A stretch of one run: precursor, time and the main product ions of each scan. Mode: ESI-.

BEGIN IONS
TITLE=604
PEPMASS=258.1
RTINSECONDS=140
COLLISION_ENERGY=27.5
198.9 100
END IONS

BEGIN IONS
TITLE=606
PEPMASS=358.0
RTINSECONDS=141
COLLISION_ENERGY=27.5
121.9 100
END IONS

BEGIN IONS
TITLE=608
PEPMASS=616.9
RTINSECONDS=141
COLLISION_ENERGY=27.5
199.1 13
258.0 100
419.3 4
496.3 3
598.2 9
599.3 7
600.2 3
END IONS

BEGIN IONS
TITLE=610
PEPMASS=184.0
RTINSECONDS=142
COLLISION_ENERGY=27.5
57.1 5
69.1 12
89.0 46
97.2 4
101.1 4
108.9 8
124.8 11
138.9 100
139.9 14
140.8 11
153.3 4
165.0 99
165.9 16
168.1 11
END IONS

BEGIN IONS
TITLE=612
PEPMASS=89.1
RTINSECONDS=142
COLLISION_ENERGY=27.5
71.1 1
88.9 100
END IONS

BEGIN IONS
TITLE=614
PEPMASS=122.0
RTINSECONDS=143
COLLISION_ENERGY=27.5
76.9 1
77.9 11
121.9 100
END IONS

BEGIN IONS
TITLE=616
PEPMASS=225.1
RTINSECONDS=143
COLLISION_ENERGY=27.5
81.0 21
82.9 100
84.0 4
125.0 7
143.0 26
181.2 4
192.0 6
207.1 58
208.1 3
209.1 6
END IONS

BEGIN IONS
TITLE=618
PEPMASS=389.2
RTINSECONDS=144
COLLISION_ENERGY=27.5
233.0 26
234.2 4
245.1 7
263.0 24
265.1 10
277.0 14
289.1 13
307.1 88
308.3 19
309.1 100
310.2 13
345.1 5
346.0 5
374.1 5
END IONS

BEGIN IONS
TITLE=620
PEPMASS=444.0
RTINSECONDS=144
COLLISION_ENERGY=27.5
190.1 3
192.1 19
207.0 9
383.1 30
400.1 100
427.1 62
END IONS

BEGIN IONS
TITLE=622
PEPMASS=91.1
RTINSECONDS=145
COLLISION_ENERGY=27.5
59.0 5
71.0 7
88.9 4
90.9 100
END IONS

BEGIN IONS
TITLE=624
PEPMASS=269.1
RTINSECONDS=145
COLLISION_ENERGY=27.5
113.0 4
131.0 45
180.9 6
194.1 13
207.0 7
225.1 36
241.1 3
251.0 100
255.1 19
END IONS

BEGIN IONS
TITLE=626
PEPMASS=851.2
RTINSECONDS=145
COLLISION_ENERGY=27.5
272.1 5
499.3 12
517.3 5
741.1 19
750.1 12
798.1 6
811.3 10
820.2 100
821.0 21
829.2 28
832.8 38
833.5 39
834.1 16
842.0 40
END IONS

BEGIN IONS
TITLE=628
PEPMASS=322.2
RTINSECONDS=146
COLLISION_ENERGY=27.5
160.0 100
161.0 9
END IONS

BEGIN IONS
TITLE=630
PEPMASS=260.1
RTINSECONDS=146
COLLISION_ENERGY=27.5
131.0 100
132.0 4
216.0 5
217.2 5
END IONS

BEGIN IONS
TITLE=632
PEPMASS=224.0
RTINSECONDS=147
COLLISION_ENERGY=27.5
192.1 100
END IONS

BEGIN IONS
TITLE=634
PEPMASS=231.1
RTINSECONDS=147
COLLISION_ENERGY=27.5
74.0 78
156.0 100
187.1 6
188.2 5
END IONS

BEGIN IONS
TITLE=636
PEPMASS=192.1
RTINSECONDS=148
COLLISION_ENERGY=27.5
121.0 10
133.0 10
149.1 8
150.1 100
151.0 5
165.1 5
174.0 29
192.0 73
END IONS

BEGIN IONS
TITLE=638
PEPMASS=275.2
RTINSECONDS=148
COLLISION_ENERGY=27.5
109.0 7
127.0 100
128.0 8
147.1 18
231.1 14
232.2 4
END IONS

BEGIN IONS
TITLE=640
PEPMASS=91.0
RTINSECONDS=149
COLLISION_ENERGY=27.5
58.9 7
71.0 8
88.9 4
91.0 100
END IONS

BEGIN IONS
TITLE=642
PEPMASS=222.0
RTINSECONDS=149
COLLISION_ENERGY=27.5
74.0 4
85.9 17
136.9 3
146.9 56
160.0 100
177.1 13
178.2 13
194.1 4
202.9 4
204.1 34
207.0 6
END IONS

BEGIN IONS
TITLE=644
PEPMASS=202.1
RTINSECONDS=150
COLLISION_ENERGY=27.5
114.0 7
130.0 23
140.1 6
158.0 100
159.0 5
END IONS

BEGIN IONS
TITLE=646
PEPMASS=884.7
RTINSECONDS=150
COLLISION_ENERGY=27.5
755.6 8
756.4 6
764.6 54
765.4 12
773.4 100
774.1 98
774.9 3
862.0 3
865.9 31
866.9 5
END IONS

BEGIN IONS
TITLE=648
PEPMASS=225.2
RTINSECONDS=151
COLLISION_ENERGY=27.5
81.0 18
83.0 100
84.0 3
125.0 5
126.0 4
143.1 23
179.9 4
181.1 3
192.1 21
193.0 4
194.0 5
207.1 55
208.1 7
END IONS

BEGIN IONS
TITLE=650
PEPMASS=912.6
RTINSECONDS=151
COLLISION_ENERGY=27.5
792.6 23
793.4 6
801.4 100
802.1 77
END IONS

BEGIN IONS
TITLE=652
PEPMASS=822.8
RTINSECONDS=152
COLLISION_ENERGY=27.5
426.3 4
774.3 4
782.7 12
783.5 4
791.5 67
792.1 68
795.7 16
796.6 4
798.7 5
800.4 19
801.3 14
804.7 100
805.5 26
813.5 70
END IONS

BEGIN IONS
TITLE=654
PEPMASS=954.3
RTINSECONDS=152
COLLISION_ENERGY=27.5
718.7 6
839.8 7
879.2 3
887.8 9
888.6 4
896.8 10
897.5 3
922.1 4
928.0 15
935.5 3
936.4 100
937.2 60
937.9 5
END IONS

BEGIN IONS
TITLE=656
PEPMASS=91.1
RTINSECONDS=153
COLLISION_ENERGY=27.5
59.0 6
70.9 8
88.9 4
90.9 100
END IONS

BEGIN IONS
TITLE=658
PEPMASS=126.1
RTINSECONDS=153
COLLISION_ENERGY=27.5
125.1 19
126.1 100
END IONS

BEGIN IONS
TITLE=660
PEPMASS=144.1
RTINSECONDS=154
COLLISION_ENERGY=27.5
99.0 1
113.0 1
125.1 1
144.0 100
END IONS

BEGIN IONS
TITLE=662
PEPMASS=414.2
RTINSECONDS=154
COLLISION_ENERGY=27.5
190.0 14
251.1 16
294.2 4
341.2 43
342.1 5
352.1 4
353.1 22
354.1 5
355.1 4
370.1 18
395.1 3
396.3 27
397.1 100
398.1 14
END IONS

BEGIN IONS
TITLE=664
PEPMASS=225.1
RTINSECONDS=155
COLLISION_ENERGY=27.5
81.0 15
83.0 100
125.0 10
143.0 24
192.1 12
207.1 57
208.9 6
END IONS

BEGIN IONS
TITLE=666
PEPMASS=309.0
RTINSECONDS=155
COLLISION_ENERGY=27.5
265.1 100
END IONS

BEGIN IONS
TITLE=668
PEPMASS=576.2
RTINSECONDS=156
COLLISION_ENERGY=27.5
414.1 7
517.2 4
557.2 4
558.1 5
559.2 100
560.2 10
END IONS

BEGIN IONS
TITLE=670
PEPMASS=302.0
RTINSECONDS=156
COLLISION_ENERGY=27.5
220.1 10
222.0 100
223.2 11
257.3 3
258.0 20
END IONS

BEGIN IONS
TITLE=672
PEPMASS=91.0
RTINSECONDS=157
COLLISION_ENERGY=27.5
59.0 6
71.0 6
89.0 3
90.9 100
END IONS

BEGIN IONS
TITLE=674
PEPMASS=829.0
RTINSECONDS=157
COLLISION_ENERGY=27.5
353.2 7
397.0 6
414.1 100
END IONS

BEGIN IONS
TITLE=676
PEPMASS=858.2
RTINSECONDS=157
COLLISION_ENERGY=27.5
726.1 4
748.1 24
749.0 4
757.2 10
805.1 4
818.2 9
827.1 100
828.0 16
836.2 29
837.1 4
840.2 62
841.0 21
849.0 26
849.7 7
END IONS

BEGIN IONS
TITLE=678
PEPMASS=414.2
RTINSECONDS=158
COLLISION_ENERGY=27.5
190.1 18
293.1 3
294.1 4
334.2 5
341.1 47
342.2 6
353.2 31
396.3 24
397.1 100
398.2 9
END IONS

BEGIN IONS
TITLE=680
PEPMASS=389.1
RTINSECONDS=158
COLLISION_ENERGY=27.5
195.1 3
230.1 3
231.1 3
233.1 4
245.1 8
248.2 7
263.1 35
264.1 6
289.1 14
292.2 4
307.1 100
308.1 17
309.1 5
END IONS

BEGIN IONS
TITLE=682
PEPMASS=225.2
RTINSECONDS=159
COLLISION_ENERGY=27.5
81.0 12
83.0 100
84.0 3
125.0 9
143.1 21
181.1 3
207.1 50
208.1 8
209.0 8
END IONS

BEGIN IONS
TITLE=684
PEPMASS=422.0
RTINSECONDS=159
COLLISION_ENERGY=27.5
334.3 8
378.0 36
405.0 100
END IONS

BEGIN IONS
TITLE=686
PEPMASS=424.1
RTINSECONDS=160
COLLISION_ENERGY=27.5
379.1 9
406.0 25
407.1 100
END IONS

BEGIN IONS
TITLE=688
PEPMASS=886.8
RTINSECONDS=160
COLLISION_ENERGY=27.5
446.1 5
554.4 5
747.6 5
846.4 12
847.4 7
855.4 44
856.1 75
857.1 6
859.8 14
864.4 24
865.1 8
868.7 100
869.6 27
877.7 26
END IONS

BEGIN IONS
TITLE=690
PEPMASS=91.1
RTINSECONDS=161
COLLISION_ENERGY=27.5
58.9 6
70.9 9
89.0 4
91.0 100
END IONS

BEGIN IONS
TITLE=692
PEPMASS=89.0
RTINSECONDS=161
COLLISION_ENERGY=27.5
59.0 1
70.9 1
75.0 1
88.8 100
END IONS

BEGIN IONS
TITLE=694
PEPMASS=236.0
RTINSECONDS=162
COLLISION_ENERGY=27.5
88.0 100
102.9 3
118.0 3
147.0 91
147.9 8
164.1 32
165.0 4
175.2 4
192.0 32
193.0 3
206.0 5
218.1 5
220.1 7
END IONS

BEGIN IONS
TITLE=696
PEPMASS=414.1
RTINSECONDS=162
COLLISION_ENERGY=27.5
190.0 12
334.3 5
338.1 23
341.1 42
342.2 7
353.2 22
354.1 4
355.2 76
356.1 6
395.4 7
396.2 27
397.2 100
398.1 10
404.6 4
END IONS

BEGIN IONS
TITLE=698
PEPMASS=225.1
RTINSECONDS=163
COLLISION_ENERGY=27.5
81.0 15
83.0 100
125.1 11
143.1 28
181.1 7
186.2 3
192.1 10
206.4 7
207.1 56
208.1 6
209.2 4
END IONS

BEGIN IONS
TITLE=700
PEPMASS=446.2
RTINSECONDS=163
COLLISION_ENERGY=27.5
334.2 7
364.1 15
365.3 4
366.2 100
367.2 19
429.0 6
END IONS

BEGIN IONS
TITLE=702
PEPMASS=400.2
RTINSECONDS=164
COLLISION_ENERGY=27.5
190.0 9
192.0 39
207.1 16
382.5 8
383.1 100
END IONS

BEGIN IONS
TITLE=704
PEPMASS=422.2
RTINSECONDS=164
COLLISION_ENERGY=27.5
287.1 5
378.1 9
405.1 100
406.1 13
END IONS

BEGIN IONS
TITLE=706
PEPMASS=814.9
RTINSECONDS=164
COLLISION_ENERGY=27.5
294.1 4
338.0 34
355.2 13
383.2 12
400.1 96
414.1 100
END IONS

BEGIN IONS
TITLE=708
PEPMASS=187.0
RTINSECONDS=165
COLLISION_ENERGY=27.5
79.8 24
80.9 22
106.9 41
108.1 2
187.0 100
END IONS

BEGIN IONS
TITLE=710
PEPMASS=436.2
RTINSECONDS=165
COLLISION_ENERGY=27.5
245.1 3
360.1 42
361.0 9
377.1 100
378.2 23
418.1 5
419.1 18
420.1 5
END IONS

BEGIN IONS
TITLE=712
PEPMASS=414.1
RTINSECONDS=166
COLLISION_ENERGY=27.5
338.0 37
355.1 100
396.1 7
397.0 8
END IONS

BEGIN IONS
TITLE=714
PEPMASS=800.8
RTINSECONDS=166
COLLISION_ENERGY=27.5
378.1 4
383.3 5
400.1 100
728.3 3
784.3 7
END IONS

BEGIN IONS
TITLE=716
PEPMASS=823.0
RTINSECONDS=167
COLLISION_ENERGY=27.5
383.0 4
400.2 35
405.2 14
422.3 43
789.2 33
804.4 3
805.2 4
806.3 100
813.2 4
END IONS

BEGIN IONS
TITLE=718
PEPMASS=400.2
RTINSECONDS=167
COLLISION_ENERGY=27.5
146.1 3
190.0 22
192.0 100
207.1 46
383.1 86
END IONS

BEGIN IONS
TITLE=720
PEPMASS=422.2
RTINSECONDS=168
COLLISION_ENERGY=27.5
287.1 3
378.1 6
405.1 100
406.1 16
END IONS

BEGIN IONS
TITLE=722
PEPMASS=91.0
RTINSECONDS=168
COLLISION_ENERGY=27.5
59.0 9
71.0 10
89.0 5
90.9 100
END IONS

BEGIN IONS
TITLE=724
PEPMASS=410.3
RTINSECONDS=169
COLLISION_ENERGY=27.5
128.0 24
219.2 7
263.1 43
264.2 8
281.1 91
282.2 11
348.2 3
366.2 12
367.3 4
392.2 100
393.3 18
END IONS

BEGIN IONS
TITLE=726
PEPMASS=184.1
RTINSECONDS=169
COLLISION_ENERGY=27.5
68.7 9
88.9 57
93.0 4
101.0 10
109.1 11
112.1 6
121.1 14
125.2 10
139.0 58
140.1 20
140.9 12
155.1 11
165.1 100
167.2 5
END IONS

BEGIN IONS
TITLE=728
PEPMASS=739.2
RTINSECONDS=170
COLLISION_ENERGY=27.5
637.2 5
646.1 11
665.6 4
699.1 18
699.9 6
708.2 92
709.0 17
710.3 10
711.4 4
716.8 9
717.7 5
721.1 100
721.9 18
730.0 67
END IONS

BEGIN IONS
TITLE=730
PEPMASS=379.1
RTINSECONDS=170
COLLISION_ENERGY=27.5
217.1 100
218.0 4
END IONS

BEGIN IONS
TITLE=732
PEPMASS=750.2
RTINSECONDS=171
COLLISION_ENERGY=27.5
635.0 13
657.9 12
663.2 6
666.5 6
688.3 6
710.3 7
711.4 7
719.0 97
719.9 23
728.1 100
728.9 21
731.3 14
732.3 15
741.0 39
END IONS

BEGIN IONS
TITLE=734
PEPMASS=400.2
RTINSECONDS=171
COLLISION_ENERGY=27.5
190.0 17
192.1 83
194.0 7
195.2 7
207.0 36
217.1 5
238.9 4
381.3 4
382.4 8
383.2 100
384.1 7
END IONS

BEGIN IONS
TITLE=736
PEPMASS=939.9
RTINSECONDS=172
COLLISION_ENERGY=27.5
748.0 16
880.3 7
899.4 4
908.3 46
909.2 100
910.2 5
915.7 6
917.7 9
918.6 11
919.8 4
920.8 10
921.7 55
922.6 30
930.6 11
END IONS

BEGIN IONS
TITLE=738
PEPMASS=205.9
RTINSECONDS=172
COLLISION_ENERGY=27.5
161.3 15
162.1 100
END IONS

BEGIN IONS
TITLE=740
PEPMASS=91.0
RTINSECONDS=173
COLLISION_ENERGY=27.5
59.0 7
70.9 7
89.0 4
90.9 100
END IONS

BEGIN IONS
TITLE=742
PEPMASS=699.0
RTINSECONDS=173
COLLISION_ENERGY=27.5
255.2 13
262.8 5
281.0 15
341.0 93
383.2 100
441.6 7
442.9 42
539.1 6
636.0 7
654.3 10
663.0 7
679.5 7
680.3 6
681.1 17
END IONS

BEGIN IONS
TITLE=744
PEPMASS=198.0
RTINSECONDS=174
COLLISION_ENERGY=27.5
180.9 100
END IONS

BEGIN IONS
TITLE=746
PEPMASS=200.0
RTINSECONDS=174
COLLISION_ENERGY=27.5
182.1 24
182.9 100
END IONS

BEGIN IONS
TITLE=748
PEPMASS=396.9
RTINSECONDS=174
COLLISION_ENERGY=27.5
198.1 100
END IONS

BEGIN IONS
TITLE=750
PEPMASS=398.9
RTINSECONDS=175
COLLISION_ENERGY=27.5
198.0 100
199.0 67
200.0 25
END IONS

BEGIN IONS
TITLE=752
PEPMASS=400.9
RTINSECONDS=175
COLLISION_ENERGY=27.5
192.1 11
198.0 82
199.0 87
200.0 100
201.0 77
207.0 4
382.4 5
383.2 12
END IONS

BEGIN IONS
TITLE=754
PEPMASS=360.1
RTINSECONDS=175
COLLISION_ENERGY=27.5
198.0 21
270.0 100
300.0 5
312.0 50
342.0 4
END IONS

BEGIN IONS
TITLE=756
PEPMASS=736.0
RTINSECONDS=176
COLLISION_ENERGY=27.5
221.2 10
240.0 3
241.0 5
255.0 100
280.8 25
371.1 3
372.1 5
518.0 3
535.0 3
536.3 20
537.0 87
716.7 3
END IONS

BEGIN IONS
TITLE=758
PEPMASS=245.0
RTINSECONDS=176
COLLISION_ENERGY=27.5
201.1 100
END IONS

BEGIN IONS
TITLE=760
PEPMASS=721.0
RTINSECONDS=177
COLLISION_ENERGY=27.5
270.0 22
312.1 11
360.0 100
END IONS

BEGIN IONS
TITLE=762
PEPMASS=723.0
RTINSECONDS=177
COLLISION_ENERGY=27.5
270.0 26
271.0 11
312.0 9
313.1 4
360.0 100
361.0 45
362.0 7
END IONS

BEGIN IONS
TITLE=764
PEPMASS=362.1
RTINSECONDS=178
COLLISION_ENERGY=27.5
198.1 6
199.1 8
200.0 22
270.0 16
271.0 49
272.1 100
301.2 3
302.1 5
312.1 4
313.1 29
314.1 50
326.1 5
343.1 4
344.1 5
END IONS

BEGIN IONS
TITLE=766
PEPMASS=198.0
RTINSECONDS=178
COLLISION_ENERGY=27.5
164.9 4
180.9 100
182.0 5
END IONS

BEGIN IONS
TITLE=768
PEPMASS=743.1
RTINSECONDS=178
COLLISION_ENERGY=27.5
270.1 5
292.2 5
360.1 5
419.1 4
491.1 5
563.2 16
581.1 45
582.0 6
653.0 100
654.1 9
END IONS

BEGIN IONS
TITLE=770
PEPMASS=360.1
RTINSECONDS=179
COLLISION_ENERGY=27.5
198.0 21
270.0 100
300.0 5
312.0 37
324.0 7
341.9 8
END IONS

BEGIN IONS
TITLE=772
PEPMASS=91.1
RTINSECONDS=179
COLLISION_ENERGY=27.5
58.9 7
71.0 10
89.0 2
90.9 100
END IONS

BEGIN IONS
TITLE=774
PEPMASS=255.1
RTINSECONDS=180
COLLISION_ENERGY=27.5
211.1 3
212.1 29
213.2 4
240.1 100
241.1 15
255.1 11
END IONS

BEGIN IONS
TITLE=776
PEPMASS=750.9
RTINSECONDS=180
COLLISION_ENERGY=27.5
255.1 37
375.1 100
END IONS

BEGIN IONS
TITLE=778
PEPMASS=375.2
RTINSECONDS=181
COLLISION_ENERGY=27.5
255.1 100
END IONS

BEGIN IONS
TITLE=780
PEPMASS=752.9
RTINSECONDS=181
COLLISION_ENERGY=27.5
255.1 39
256.1 11
375.2 100
376.2 54
END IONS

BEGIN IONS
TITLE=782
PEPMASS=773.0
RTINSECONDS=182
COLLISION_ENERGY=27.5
397.1 19
457.2 7
533.2 14
535.3 5
653.1 100
655.1 7
753.4 4
END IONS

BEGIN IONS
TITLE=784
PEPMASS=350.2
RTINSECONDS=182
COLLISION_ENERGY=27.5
306.1 100
307.2 10
332.1 4
END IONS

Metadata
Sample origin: Rattus norvegicus
Acquired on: Thermo Q Exactive Orbitrap
Preparation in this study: Brain hemisphere flash frozen in liquid nitrogen; reversed phase ACE Excel 2 C18-PFP column (100 x 2.1 mm, 2 um); Thermo Q Exactive Orbitrap, positive and negative modes.
Sample: material: brain tissue; method: negative mode, reversed phase C18-PFP; chromatography: Reversed phase; ACE Excel 2 C18-PFP (100 x 2.1mm, 2um)
Study: Cocaine administration and withdrawal
